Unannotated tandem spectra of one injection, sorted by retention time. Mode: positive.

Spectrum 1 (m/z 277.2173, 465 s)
mz_array <- c(107.082, 121.029, 135.080, 137.129, 149.024, 150.025, 168.136, 173.130, 191.144, 257.188, 275.154, 275.200, 275.238, 277.215)
intensity_array <- c(4, 11, 5, 4, 100, 9, 4, 4, 6, 5, 5, 10, 4, 7)

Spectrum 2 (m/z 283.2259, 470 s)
mz_array <- c(135.117, 137.067, 149.018, 189.172, 195.169, 222.111, 237.227, 256.183, 263.236, 265.247, 281.226, 281.243, 281.263, 283.226)
intensity_array <- c(14, 8, 8, 8, 11, 10, 8, 8, 9, 12, 22, 8, 36, 100)

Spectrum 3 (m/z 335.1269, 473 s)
mz_array <- c(93.069, 189.131, 215.093, 237.176, 280.262, 281.180, 290.259, 293.177, 315.151, 315.198, 315.276, 317.169, 333.164, 335.125)
intensity_array <- c(6, 4, 4, 4, 5, 4, 4, 5, 5, 5, 5, 4, 33, 100)

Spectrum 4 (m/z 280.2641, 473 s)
mz_array <- c(107.083, 122.035, 141.111, 149.024, 150.027, 151.077, 205.083, 221.185, 236.206, 261.223, 263.237, 265.251, 278.250, 280.265)
intensity_array <- c(5, 4, 4, 100, 6, 4, 5, 6, 4, 6, 5, 6, 9, 30)

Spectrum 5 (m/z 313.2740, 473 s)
mz_array <- c(91.055, 105.033, 139.076, 149.023, 149.059, 150.026, 153.051, 181.127, 205.086, 209.122, 237.113, 275.235, 311.185, 313.272)
intensity_array <- c(17, 11, 9, 100, 21, 10, 11, 10, 10, 23, 14, 9, 14, 12)

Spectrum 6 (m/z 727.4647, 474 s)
mz_array <- c(229.201, 260.084, 313.274, 333.166, 335.118, 338.111, 365.137, 419.182, 443.705, 447.807, 554.340, 621.318, 724.382, 727.457)
intensity_array <- c(8, 8, 8, 9, 7, 10, 7, 10, 7, 8, 8, 7, 8, 100)

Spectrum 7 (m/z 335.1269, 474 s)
mz_array <- c(121.101, 124.118, 181.156, 262.225, 293.175, 319.271, 332.678, 333.165, 333.242, 335.126)
intensity_array <- c(5, 4, 4, 5, 6, 5, 5, 31, 3, 100)

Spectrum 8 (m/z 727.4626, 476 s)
mz_array <- c(100.944, 184.071, 233.117, 245.142, 269.087, 313.274, 329.258, 333.163, 341.197, 419.167, 535.267, 579.838, 723.572, 727.459)
intensity_array <- c(6, 9, 6, 6, 6, 6, 10, 6, 7, 7, 5, 7, 6, 100)

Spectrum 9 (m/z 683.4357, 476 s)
mz_array <- c(261.038, 268.213, 301.135, 313.264, 333.161, 366.139, 402.235, 403.237, 405.234, 479.262, 545.317, 679.461, 681.466, 683.434)
intensity_array <- c(4, 4, 5, 3, 3, 3, 6, 5, 5, 4, 4, 4, 5, 100)

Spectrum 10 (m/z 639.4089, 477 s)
mz_array <- c(149.022, 267.094, 301.138, 315.180, 326.108, 337.097, 340.118, 359.211, 359.252, 361.234, 362.231, 365.133, 452.170, 639.407)
intensity_array <- c(6, 5, 11, 9, 5, 5, 5, 11, 5, 8, 5, 14, 5, 100)

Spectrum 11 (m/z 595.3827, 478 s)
mz_array <- c(110.106, 184.075, 301.143, 302.138, 315.190, 315.227, 317.119, 317.210, 317.243, 319.222, 592.473, 593.448, 593.482, 595.380)
intensity_array <- c(4, 4, 18, 4, 5, 5, 4, 11, 5, 9, 7, 4, 4, 100)

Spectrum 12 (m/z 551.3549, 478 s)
mz_array <- c(245.113, 254.162, 275.193, 277.139, 281.183, 293.133, 301.144, 303.141, 314.141, 394.186, 432.196, 465.201, 549.318, 551.355)
intensity_array <- c(3, 4, 4, 4, 4, 4, 18, 4, 4, 4, 4, 4, 5, 100)

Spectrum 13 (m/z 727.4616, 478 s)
mz_array <- c(137.087, 184.070, 227.126, 245.142, 297.045, 301.140, 313.270, 337.110, 351.184, 447.147, 453.137, 692.498, 723.546, 727.458)
intensity_array <- c(5, 17, 5, 11, 5, 6, 12, 7, 5, 5, 5, 6, 6, 100)

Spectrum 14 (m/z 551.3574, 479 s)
mz_array <- c(105.073, 121.103, 127.040, 186.083, 273.182, 275.163, 283.226, 299.205, 301.139, 302.143, 303.150, 311.207, 525.270, 551.355)
intensity_array <- c(3, 3, 3, 6, 4, 6, 4, 4, 22, 4, 4, 4, 4, 100)

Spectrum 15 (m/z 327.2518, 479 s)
mz_array <- c(109.102, 147.114, 159.081, 161.096, 163.079, 174.075, 224.172, 238.163, 286.275, 293.283, 317.992, 325.168, 325.220, 327.250)
intensity_array <- c(7, 8, 6, 10, 8, 10, 6, 7, 9, 7, 7, 9, 7, 100)

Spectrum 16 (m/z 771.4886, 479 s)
mz_array <- c(184.069, 301.138, 313.166, 495.202, 495.241, 514.317, 683.411, 709.255, 728.436, 771.485)
intensity_array <- c(6, 8, 7, 5, 10, 6, 6, 7, 5, 100)

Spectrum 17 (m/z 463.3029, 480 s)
mz_array <- c(127.039, 186.085, 199.100, 209.188, 227.191, 241.066, 251.203, 253.154, 358.192, 371.292, 403.249, 419.197, 430.300, 463.303)
intensity_array <- c(4, 6, 4, 6, 6, 4, 7, 6, 4, 6, 6, 5, 4, 100)

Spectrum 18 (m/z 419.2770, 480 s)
mz_array <- c(111.085, 125.095, 165.094, 209.130, 209.188, 210.194, 211.171, 235.141, 268.983, 347.182, 357.168, 391.287, 417.287, 419.277)
intensity_array <- c(11, 7, 7, 7, 65, 21, 10, 7, 7, 7, 6, 6, 9, 100)

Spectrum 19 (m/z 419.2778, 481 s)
mz_array <- c(121.100, 135.113, 142.062, 156.115, 163.060, 207.095, 209.190, 210.194, 211.195, 247.138, 350.264, 390.802, 417.252, 419.275)
intensity_array <- c(7, 6, 6, 5, 5, 5, 54, 12, 6, 7, 5, 4, 7, 100)

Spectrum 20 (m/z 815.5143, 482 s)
mz_array <- c(184.073, 209.184, 375.251, 419.183, 517.322, 531.542, 575.200, 589.600, 699.464, 715.126, 813.559, 815.511)
intensity_array <- c(16, 8, 10, 9, 6, 8, 8, 8, 8, 9, 6, 100)

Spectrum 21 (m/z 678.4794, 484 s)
mz_array <- c(135.046, 147.072, 209.117, 247.206, 248.210, 259.049, 291.228, 338.184, 365.136, 375.251, 421.302, 456.298, 661.446, 678.476)
intensity_array <- c(11, 10, 11, 21, 18, 13, 14, 12, 23, 12, 13, 11, 14, 100)

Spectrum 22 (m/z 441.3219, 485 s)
mz_array <- c(131.087, 155.115, 174.821, 182.083, 231.172, 232.174, 233.167, 247.203, 249.183, 297.690, 315.177, 315.209, 316.182, 441.318)
intensity_array <- c(7, 6, 6, 8, 100, 18, 7, 7, 16, 6, 40, 7, 8, 12)

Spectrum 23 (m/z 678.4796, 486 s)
mz_array <- c(121.067, 135.115, 184.072, 247.205, 291.230, 337.102, 361.210, 365.138, 402.235, 447.261, 473.233, 660.516, 661.453, 678.477)
intensity_array <- c(22, 25, 26, 36, 29, 23, 22, 49, 31, 21, 22, 21, 58, 100)

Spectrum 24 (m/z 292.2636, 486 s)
mz_array <- c(122.097, 124.073, 125.083, 136.106, 177.127, 182.958, 191.105, 231.169, 235.169, 239.131, 267.180, 272.169, 277.247, 292.265)
intensity_array <- c(12, 8, 10, 10, 11, 8, 11, 19, 12, 10, 8, 8, 9, 100)

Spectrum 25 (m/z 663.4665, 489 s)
mz_array <- c(151.048, 209.184, 259.146, 300.214, 309.716, 333.163, 337.106, 397.760, 454.342, 455.420, 462.283, 481.367, 661.452, 663.461)
intensity_array <- c(8, 9, 8, 10, 9, 7, 13, 9, 10, 9, 8, 9, 20, 100)

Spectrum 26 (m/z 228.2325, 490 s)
mz_array <- c(109.103, 131.088, 155.106, 184.128, 185.127, 186.950, 191.184, 209.150, 209.193, 226.186, 228.233)
intensity_array <- c(6, 4, 5, 4, 5, 7, 4, 9, 5, 4, 100)

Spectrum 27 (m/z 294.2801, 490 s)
mz_array <- c(111.084, 124.078, 126.091, 149.091, 157.103, 217.190, 236.206, 237.225, 251.206, 272.189, 275.238, 277.258, 292.265, 294.280)
intensity_array <- c(8, 14, 10, 8, 8, 12, 11, 13, 8, 8, 9, 16, 12, 100)

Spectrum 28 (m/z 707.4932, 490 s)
mz_array <- c(133.083, 159.094, 162.055, 184.073, 309.274, 316.218, 337.102, 362.235, 365.138, 375.254, 401.224, 465.903, 608.453, 707.490)
intensity_array <- c(6, 6, 6, 9, 6, 7, 9, 6, 9, 7, 5, 6, 6, 100)

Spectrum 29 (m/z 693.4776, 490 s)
mz_array <- c(267.042, 282.108, 331.218, 337.102, 375.255, 377.255, 385.180, 447.232, 693.475)
intensity_array <- c(8, 7, 7, 8, 13, 10, 5, 8, 100)

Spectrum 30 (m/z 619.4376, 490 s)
mz_array <- c(126.030, 209.187, 247.207, 291.239, 313.274, 333.170, 335.167, 337.104, 338.104, 413.274, 481.258, 604.453, 617.412, 619.438)
intensity_array <- c(10, 9, 9, 11, 15, 9, 10, 15, 9, 10, 9, 13, 9, 100)

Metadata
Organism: Cyanobacteria
MS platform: maXis
Preparation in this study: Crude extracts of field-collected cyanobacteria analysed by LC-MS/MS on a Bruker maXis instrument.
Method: maXis LC-MS/MS
Material: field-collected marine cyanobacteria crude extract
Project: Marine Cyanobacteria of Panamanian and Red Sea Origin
